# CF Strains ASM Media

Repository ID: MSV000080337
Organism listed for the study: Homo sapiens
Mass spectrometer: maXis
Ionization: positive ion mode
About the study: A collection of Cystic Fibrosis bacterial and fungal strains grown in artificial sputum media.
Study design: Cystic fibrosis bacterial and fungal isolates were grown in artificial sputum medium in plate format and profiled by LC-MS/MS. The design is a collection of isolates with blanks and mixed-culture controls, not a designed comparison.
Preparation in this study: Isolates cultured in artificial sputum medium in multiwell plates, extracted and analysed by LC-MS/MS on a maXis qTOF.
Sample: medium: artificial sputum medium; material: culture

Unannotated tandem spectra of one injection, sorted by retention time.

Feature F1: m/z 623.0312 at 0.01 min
strong (>30%): 393.9680 455.9851 475.9995 477.9889 540.0033 558.0155 623.0326
medium (5-30%): 191.9681 248.9138 269.9364 290.9301 352.9417 353.9515 370.9514 392.9575 415.9832 541.0159 609.4238

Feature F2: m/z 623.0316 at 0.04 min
strong (>30%): 477.9858 540.0033 558.0160 623.0312
medium (5-30%): 208.9648 289.9477 331.9534 351.9568 391.9668 393.9687 395.9657 413.9730 415.9739 455.9834 475.9922 478.9811 497.9065 541.0150

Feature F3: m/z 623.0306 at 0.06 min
strong (>30%): 475.9987 477.9879 478.9848 540.0078 558.0209 623.0295
medium (5-30%): 125.9960 282.9031 351.9468 353.9650 393.9761 415.9808 421.4536 435.9823 455.9822 466.9245 540.9999 559.0185

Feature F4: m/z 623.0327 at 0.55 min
strong (>30%): 393.9665 477.9871 540.0073 558.0132 623.0333
medium (5-30%): 269.9345 289.9440 292.9191 311.9439 331.9534 351.9617 373.9662 403.0940 413.9814 415.9757 475.9959 541.0046 583.3998

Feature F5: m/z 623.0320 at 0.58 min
strong (>30%): 393.9688 477.9907 540.0080 623.0327
medium (5-30%): 131.0063 269.9352 290.9262 291.9417 309.9525 331.9503 413.9777 415.9685 416.0534 455.9912 475.9947 494.0953 540.9998 558.0210

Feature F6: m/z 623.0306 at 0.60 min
strong (>30%): 540.0062 558.0120 623.0296
medium (5-30%): 269.9941 288.0418 291.9414 331.9511 334.9289 351.9994 353.9596 371.9687 393.9657 413.9799 415.9693 416.9595 475.9926 477.9915 541.0046

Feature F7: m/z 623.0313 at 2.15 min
strong (>30%): 540.0089 623.0279
medium (5-30%): 122.0082 187.0204 200.1422 212.9131 249.7170 270.9255 289.9388 291.9356 331.9468 333.9651 366.9950 393.9761 475.9894 477.9926 494.0165 558.0120

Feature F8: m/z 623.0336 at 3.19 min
strong (>30%): 393.9655 455.9853 477.9885 540.0086 623.0369
medium (5-30%): 115.0387 121.0684 125.9884 281.1143 289.9382 351.9556 373.9596 415.9755 416.9569 476.0022 558.0170 559.0223 602.0278

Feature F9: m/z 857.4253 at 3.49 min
strong (>30%): 326.1699 441.2314
medium (5-30%): 256.1986 286.0853 286.1099 304.1203 327.1767 352.1861 372.1854 399.1912 439.2510 442.2326 586.7803 625.2811 630.3438 724.3680 742.3636 857.4259

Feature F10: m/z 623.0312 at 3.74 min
strong (>30%): 540.0065 558.0213 623.0363
medium (5-30%): 123.9948 129.1065 301.1149 329.9526 331.9539 342.1340 399.0175 414.9777 415.9691 416.9438 447.4208 452.0115 477.9845 478.9942 541.0009

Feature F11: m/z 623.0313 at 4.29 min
strong (>30%): 477.9912 540.0070 558.0156 623.0307
medium (5-30%): 170.0533 170.9696 210.0749 243.1118 331.9493 391.9695 393.9615 413.9745 415.9701 457.9924 475.9916 476.0758 477.0057 617.9389

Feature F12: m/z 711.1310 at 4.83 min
strong (>30%): 207.0557 225.0669 273.0543 281.0295 299.0354
medium (5-30%): 237.0719 255.0433 265.0558 269.0326 283.0173 317.0445 335.0496 341.0251 384.0497 461.0858 483.3119 487.0800 488.0852

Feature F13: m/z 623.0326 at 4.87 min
strong (>30%): 393.9658 413.9886 455.9976 477.9892 540.0084 558.0145 623.0363
medium (5-30%): 271.0406 292.9207 309.1816 311.9561 331.9600 352.9551 353.9545 490.7957 493.8479 497.9780 541.0085

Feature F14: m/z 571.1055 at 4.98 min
strong (>30%): 347.0513
medium (5-30%): 188.9505 211.0438 212.9309 221.0741 234.8760 303.0312 303.0671 328.0993 337.0168 343.0650 348.0525 349.0478 353.2361 387.2137 399.1725 430.9870 446.9754

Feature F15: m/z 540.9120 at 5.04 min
strong (>30%): 210.0674 352.9483 354.9457 379.0319 380.0363 381.0304
medium (5-30%): 182.0699 200.9520 202.9514 274.0266 353.9464 355.9525 369.0280 381.0682 382.0383 446.9332 538.9123 540.9163

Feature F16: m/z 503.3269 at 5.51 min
strong (>30%): 244.1703 260.1648
medium (5-30%): 131.0032 141.0102 158.0728 159.0641 208.9639 242.1532 245.1756 261.1703 264.0402 308.0673 317.1701 320.1971 321.2010 322.2100 354.9968 444.2351

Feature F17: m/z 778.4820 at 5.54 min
strong (>30%): 260.1636
medium (5-30%): 176.9179 190.9697 242.9349 255.1178 257.9578 261.1683 311.8927 355.2591 376.1997 393.0245 502.8112 617.0095 664.9993 691.0756 701.0190 725.6689 734.4075

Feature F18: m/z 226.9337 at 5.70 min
strong (>30%): 179.0621 207.0540
medium (5-30%): 94.0721 125.0439 131.0061 131.0858 139.0741 144.0907 146.0551 153.0424 182.0897 198.0723 202.8710 208.0595 210.1263 212.0498 219.8785 225.0669

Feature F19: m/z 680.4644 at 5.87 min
strong (>30%): 105.0606 200.8967 297.0890 399.1721 408.8412 438.1805 453.1939 457.0078 463.1904 493.9134 494.1432 591.5178 593.0562 595.0668 622.0249 672.8855 680.4631
medium (5-30%): 455.1865

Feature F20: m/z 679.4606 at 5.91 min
strong (>30%): 679.4541
medium (5-30%): 151.0034 172.9924 202.1103 300.2878 364.7182 399.1889 409.1351 409.8552 417.1920 425.7825 451.1205 453.1875 466.7143 467.7584 531.0700 539.7726 546.1601

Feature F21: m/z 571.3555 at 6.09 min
strong (>30%): 286.1807 437.1905
medium (5-30%): 105.0668 123.1264 146.0469 155.0112 169.0126 212.1165 229.1865 287.1819 288.1937 337.1044 351.9883 368.2190 425.1058 433.0859 438.1936 438.2641

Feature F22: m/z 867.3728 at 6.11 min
strong (>30%): 453.1689
medium (5-30%): 437.1877 454.1693 455.1684 456.1620
weak (<5%): 106.0451 164.9899 173.0028 193.0825 201.1590 232.9182 333.1960 383.1641 392.8000 438.1894 456.1077 787.2122 790.9702

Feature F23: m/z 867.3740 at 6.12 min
strong (>30%): 453.1683 454.1720
medium (5-30%): 140.9559 151.0082 185.1254 195.0652 246.0711 274.9883 307.2932 436.5179 437.1947 455.1751 456.1729 584.2546 734.9892 745.2643
weak (<5%): 296.9933 415.9299

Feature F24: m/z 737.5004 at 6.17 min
strong (>30%): 437.1949 737.5044
medium (5-30%): 131.0061 136.0270 140.9676 178.0326 184.0990 202.1072 324.1519 342.8954 349.7910 438.1955 623.5738 644.0173 645.0156 650.0841 683.1132 699.0724

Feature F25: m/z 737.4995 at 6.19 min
strong (>30%): 437.1910 737.5024
medium (5-30%): 90.9785 147.1082 183.1456 227.9663 255.0353 257.1284 263.0914 287.1586 332.1626 360.1503 371.2425 438.1965 519.3619 644.0200 648.8384 680.4926

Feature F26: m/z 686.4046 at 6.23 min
strong (>30%): 270.1860 272.1998
medium (5-30%): 159.0642 249.7866 270.2257 271.9905 273.2050 286.1289 292.1761 303.1261 365.1094 384.8315 422.0867 422.4993 441.7544 491.2008 576.9697 596.8875

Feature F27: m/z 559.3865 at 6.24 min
strong (>30%): 272.2010 288.1964
medium (5-30%): 270.1859 271.1862 273.2030 274.2074 288.2546 289.1983 289.2286
weak (<5%): 95.0889 116.0191 124.1098 159.9275 285.1888 289.0139 294.1783 333.9107 438.2077

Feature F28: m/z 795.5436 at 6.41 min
strong (>30%): 795.5461
medium (5-30%): 117.0901 175.1349 183.1078 201.0856 211.0726 302.1333 355.0042 371.1542 422.1679 442.3015 500.9273 511.0282 578.2304 628.5379 675.0222 680.9332 699.0202

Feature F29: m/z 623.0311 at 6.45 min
strong (>30%): 393.9682 477.9940 540.0057 558.0178 623.0284
medium (5-30%): 99.9949 128.0533 266.9262 269.9714 289.9472 329.9621 332.9603 385.1395 415.9705 417.0052 455.9933 457.9903 541.0122

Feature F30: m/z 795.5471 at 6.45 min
strong (>30%): 795.5491
medium (5-30%): 176.0623 221.1628 227.2017 234.1820 304.7861 368.9863 378.1843 387.1825 449.1846 478.1335 553.0245 602.9930 644.1534 703.9857 726.1352 730.9964 742.9982

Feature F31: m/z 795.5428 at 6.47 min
strong (>30%): 795.5448
medium (5-30%): 115.0790 233.1791 358.1613 372.1623 381.1860 408.3071 451.1710 482.7345 528.0278 536.2911 551.0300 554.4182 610.8381 633.1015 709.8944 792.6035 793.0848

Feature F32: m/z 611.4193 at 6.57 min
strong (>30%): 298.2162 299.2191 314.2116
medium (5-30%): 74.8757 134.1027 172.0784 188.1616 201.1223 205.1994 209.1162 225.2849 256.9594 282.2214 300.2217 315.2154 316.2220 498.2481 595.9888

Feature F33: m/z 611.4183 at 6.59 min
strong (>30%): 298.2182 299.2194 314.2106
medium (5-30%): 86.1026 159.0647 167.0980 278.9584 279.9420 301.1841 313.2389 315.2132 317.1116 324.2150 331.1924 362.9058 372.8875 437.2078 461.1737

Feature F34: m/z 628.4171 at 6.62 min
strong (>30%): 314.2107 315.2143
medium (5-30%): 151.0059 172.0786 174.0609 188.0691 272.2365 296.2096 315.0358 316.2189 323.0172 326.1832 326.9807 423.0225 424.6677 433.1111 472.9709 574.1466

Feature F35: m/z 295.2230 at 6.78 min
strong (>30%): 159.0672 172.0773
medium (5-30%): 109.1004 117.0578 140.1452 158.0606 183.0719 184.0737 185.0470 185.0849 196.0738 198.0920 199.0921 209.1278 210.0927 210.1236 211.0961 212.0973

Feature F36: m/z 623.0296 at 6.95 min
strong (>30%): 540.0058 558.0251 623.0320
medium (5-30%): 145.0563 215.0447 246.9792 270.9846 301.0596 312.0118 351.9604 354.9343 413.9681 457.9942 476.0025 477.9867 516.2404 540.9975 551.9352

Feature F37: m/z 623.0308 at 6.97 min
strong (>30%): 540.0084 623.0303
medium (5-30%): 221.0444 330.9390 331.9577 339.2881 351.9528 354.9293 363.0721 393.9697 455.9863 457.9815 475.9933 477.9853 478.9914 541.0137 558.0125 621.4200

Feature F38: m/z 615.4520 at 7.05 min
strong (>30%): 300.2313 301.2358 316.2256
medium (5-30%): 134.8404 232.9940 269.0706 272.9222 272.9583 296.7502 298.2131 300.2665 301.1564 302.3071 317.2335 319.2162 322.2137 398.8310 476.3529

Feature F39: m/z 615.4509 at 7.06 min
strong (>30%): 300.2323 316.2263
medium (5-30%): 87.0458 144.0645 159.0414 269.2139 298.2136 300.2757 301.2369 301.2735 302.2404 311.9381 317.2365 341.3108 371.1882 423.2550 444.8553 469.0228

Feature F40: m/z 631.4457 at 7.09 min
strong (>30%): 316.2249
medium (5-30%): 140.0723 149.0215 211.1565 231.1135 240.1175 246.8982 260.1751 287.0071 297.8161 315.9925 317.2311 333.3847 356.7632 372.7953 397.2882 407.2755 413.2789

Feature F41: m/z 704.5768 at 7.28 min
strong (>30%): 184.0741
medium (5-30%): 185.0762 563.5070
weak (<5%): 53.8991 95.0813 121.0640 124.9984 130.9677 280.2549 291.2281 291.2471 389.1173 409.2801 470.9800 479.3733 564.4992 654.8989 701.3977

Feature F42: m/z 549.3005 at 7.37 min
strong (>30%): 379.1692
medium (5-30%): 91.9195 104.9924 149.0192 149.0920 216.1483 233.1132 246.1868 266.2188 266.7217 287.1622 293.2304 364.3047 380.1742 389.9294 403.2261 544.4474 549.2951

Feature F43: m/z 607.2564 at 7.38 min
strong (>30%): 379.1709 549.3003
medium (5-30%): 145.0637 177.0820 184.0993 242.3035 301.2188 319.2272 361.1397 365.0449 380.1716 381.1777 398.1765 480.2355 527.3342 550.3058 603.6475 605.3988

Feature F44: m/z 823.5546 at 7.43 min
strong (>30%): 527.3171
medium (5-30%): 184.0709 195.1150 234.1968 242.2813 252.2743 264.2726 357.1997 380.1772 397.1610 400.2809 524.9758 528.3224 529.3098 541.3571 663.2568 724.3408 791.1649

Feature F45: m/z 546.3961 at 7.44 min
strong (>30%): 379.1686
medium (5-30%): 104.9914 105.0199 142.0199 149.0142 153.0646 165.0843 201.0011 209.1191 233.1142 247.2106 249.1835 282.9031 319.2227 380.1757 485.2620 489.2858 509.3400

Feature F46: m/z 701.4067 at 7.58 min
strong (>30%): 184.0737 315.1044 701.4091
medium (5-30%): 239.1612 316.1102 409.2911 410.2987 503.2460 531.2761 555.3475 556.3499
weak (<5%): 106.0757 150.1958 169.0464 211.1329 245.0368 504.2481 563.4993

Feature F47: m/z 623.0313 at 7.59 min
strong (>30%): 455.9941 477.9880 540.0069 558.0098 623.0325
medium (5-30%): 186.9636 264.2693 289.9441 330.3714 333.9872 349.3524 350.3054 393.9684 415.9723 475.9932 517.9943 619.4464 620.4344

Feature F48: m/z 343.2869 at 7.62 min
strong (>30%): 95.0812 98.9915 130.0637 158.0578 159.0689 160.0785 162.0805 174.0554 182.8981 184.0721 213.1252 228.1403 240.2991 264.2575 310.2132 324.2238 341.2643 341.4027

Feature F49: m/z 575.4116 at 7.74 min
strong (>30%): 575.4113
medium (5-30%): 105.0709 145.0684 214.1858 247.0388 248.1022 264.2567 277.2114 288.1870 293.1009 294.0955 298.9940 327.2430 344.1299 345.2408 353.3359 377.0022 517.3752

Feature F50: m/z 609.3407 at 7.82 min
strong (>30%): 609.3398
medium (5-30%): 158.1252 209.0242 259.1979 267.1663 277.1417 280.2212 292.1485 299.2103 311.2612 329.1838 330.1186 344.2514 389.2227 515.2699 515.3647 533.2615 549.3698

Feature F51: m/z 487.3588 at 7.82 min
strong (>30%): 487.3637
medium (5-30%): 181.1334 201.0799 222.0948 223.0676 233.1092 267.0234 323.2669 331.9958 355.2551 388.1998 400.3248 416.0636 442.3390
weak (<5%): 226.9469 347.2120 377.2142 377.4266

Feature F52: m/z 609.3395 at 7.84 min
strong (>30%): 609.3416
medium (5-30%): 107.0977 167.0516 198.8648 208.1141 219.0157 221.1064 239.2402 241.1071 280.1846 303.0288 340.3639 354.3003 402.2481 421.2045 438.4136 467.3882 492.5008

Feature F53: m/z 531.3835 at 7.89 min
strong (>30%): 531.3876
medium (5-30%): 119.0838 135.1220 137.1400 153.1276 155.1372 157.1093 161.1355 179.1507 189.1524 203.0634 228.9755 235.1651 236.0347 481.1364 503.2383 527.5154 529.2198

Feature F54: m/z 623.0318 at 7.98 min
strong (>30%): 393.9707 475.9905 477.9921 540.0115 558.0146 623.0336
medium (5-30%): 77.0307 133.0732 207.9792 220.9556 240.7521 289.9394 331.9612 352.1071 415.9752 431.1886 455.9843 476.5605

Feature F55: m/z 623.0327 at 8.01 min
strong (>30%): 540.0024 540.9929 558.0082 558.0143 623.0302
medium (5-30%): 100.9472 101.0870 135.1197 186.9636 212.9191 249.8963 268.9237 270.9781 323.0811 373.9666 393.9678 400.2532 415.9743

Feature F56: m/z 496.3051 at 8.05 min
strong (>30%): 260.1652
medium (5-30%): 115.9572 159.0667 160.0787 163.1109 195.1403 200.8688 207.1777 220.1294 259.9060 260.9229 261.1684 282.8365 306.2594 341.2340 341.3185 397.8036 477.3472

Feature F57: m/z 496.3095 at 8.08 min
strong (>30%): 260.1655
medium (5-30%): 119.0862 123.1199 142.9479 159.0668 171.1308 187.0999 212.0907 240.0715 251.0513 261.1673 263.2336 269.0025 315.1982 341.2490 389.3450 469.1916 493.3535

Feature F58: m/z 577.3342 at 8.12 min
strong (>30%): 379.1705 380.1755 407.2045
medium (5-30%): 104.9966 107.0752 123.1132 149.0162 262.7305 264.2762 303.1572 337.2103 361.1546 379.0932 381.1747 408.2022 409.2115 575.4162 577.3304

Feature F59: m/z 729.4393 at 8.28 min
strong (>30%): 184.0740 589.5129 729.4348
medium (5-30%): 127.1445 176.0728 177.1136 205.1084 217.1870 239.2435 315.1107 438.3235 531.2778 590.5237 591.5271 666.4841 668.5104 685.4409 725.5544

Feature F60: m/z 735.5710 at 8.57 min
strong (>30%): 184.0728 379.2829
medium (5-30%): 97.9638 107.8871 129.1042 131.0699 164.0124 185.0757 204.0848 366.9842 381.2771 592.5371
weak (<5%): 89.1186 144.0717 293.1689 299.1108 413.2182 591.5298

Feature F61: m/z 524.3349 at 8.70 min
strong (>30%): 288.1963 289.1981
medium (5-30%): 100.0524 130.1022 201.0743 205.0542 224.0990 235.1227 249.1396 250.2610 288.0991 288.2386 288.9364 338.1671 427.3053 432.2877 475.7498 524.3353

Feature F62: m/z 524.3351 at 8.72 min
strong (>30%): 288.1974
medium (5-30%): 86.9588 109.0984 162.0616 178.8959 184.0772 187.1215 207.2063 210.1064 242.2817 283.2812 288.2481 289.2006 289.2510 290.2005 400.9857 466.3365 524.3300

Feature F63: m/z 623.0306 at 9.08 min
strong (>30%): 140.1075 252.2681 264.2719 283.3110 287.9455 333.9454 373.9703 396.0487 455.9832 456.0436 457.9871 475.9912 477.9854 540.0074 542.9899 558.0104 621.4269 623.0342

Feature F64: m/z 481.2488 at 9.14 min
strong (>30%): 481.2460
medium (5-30%): 109.1048 140.0654 169.0413 181.0802 186.9450 237.1453 239.1454 243.0778 244.0830 254.0335 272.1153 276.0843 310.1858 326.2912 354.2861 423.3991 464.2316

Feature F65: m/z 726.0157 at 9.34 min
strong (>30%): 685.4387 686.4365
medium (5-30%): 117.0919 146.1070 166.0897 175.1318 186.1232 198.8622 233.1749 551.3101 585.5049 607.3863 663.4483 664.4578 665.4595 687.4699 688.4394 723.5555

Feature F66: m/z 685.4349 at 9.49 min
strong (>30%): 685.4349
medium (5-30%): 87.0477 98.0582 107.0093 108.0833 120.9633 155.0087 184.0721 193.2012 198.0472 219.1276 283.8300 311.2925 332.2820 474.7834 548.4756 553.3265 666.6455

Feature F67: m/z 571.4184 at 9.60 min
strong (>30%): 571.4158
medium (5-30%): 119.9639 130.0612 137.0908 179.0737 195.1094 259.1302 283.2740 286.1855 311.2982 312.3417 371.2228 389.9796 397.1292 567.3495 568.5794 569.3052 569.3835

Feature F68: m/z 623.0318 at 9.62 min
strong (>30%): 264.2664 265.2741 540.0049 623.0279
medium (5-30%): 95.0890 223.1596 247.2292 255.1272 263.2525 586.5891 604.6035 605.6089 615.2526 619.3671 620.3884 620.9210 621.3988 621.4531

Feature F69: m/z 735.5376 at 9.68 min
strong (>30%): 184.0737
medium (5-30%): 117.0931 146.1164 175.1336 185.0788 203.1315 233.1741 240.1419 276.1861 291.2162 313.2792 389.2500 539.2409 590.5284 591.5315 592.5395 733.2922 733.5410

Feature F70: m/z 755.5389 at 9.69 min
strong (>30%): 184.0752
medium (5-30%): 101.1012 117.0875 118.0926 156.1022 175.1346 203.1280 233.1722 243.3008 244.1712 292.2237 302.2051 316.2012 339.2944 546.8248 661.6413 696.5249 753.6840

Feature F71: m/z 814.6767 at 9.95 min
strong (>30%): 184.0729
medium (5-30%): 109.0983 114.0237 177.1664 185.0801 215.1410 260.0499 264.2643 265.2722 524.1656 586.6016 616.5986 618.6108 634.3973 634.6082 635.6105 645.1420 675.6214

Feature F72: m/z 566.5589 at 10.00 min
strong (>30%): 264.2671 282.2796 310.3078
medium (5-30%): 87.0459 101.0691 209.8327 215.8677 249.1805 264.3098 265.2703 283.2819 284.2836 299.3026 302.2890 309.3257 311.3124 327.3375 328.3391

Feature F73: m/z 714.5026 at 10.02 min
strong (>30%): 577.5185
medium (5-30%): 87.0460 117.0909 164.0077 175.1333 184.0716 203.1279 204.1315 229.1442 239.2340 255.1621 258.1620 417.2478 480.3069 575.4993 576.5025 578.5267
weak (<5%): 259.1595

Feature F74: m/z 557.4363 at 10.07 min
strong (>30%): 557.4349
medium (5-30%): 87.0453 135.0988 185.1902 208.2086 215.0825 220.1703 235.1256 265.1587 265.2720 322.7059 339.9934 352.8013 364.3874 457.2073 497.2720 554.6017 555.3528
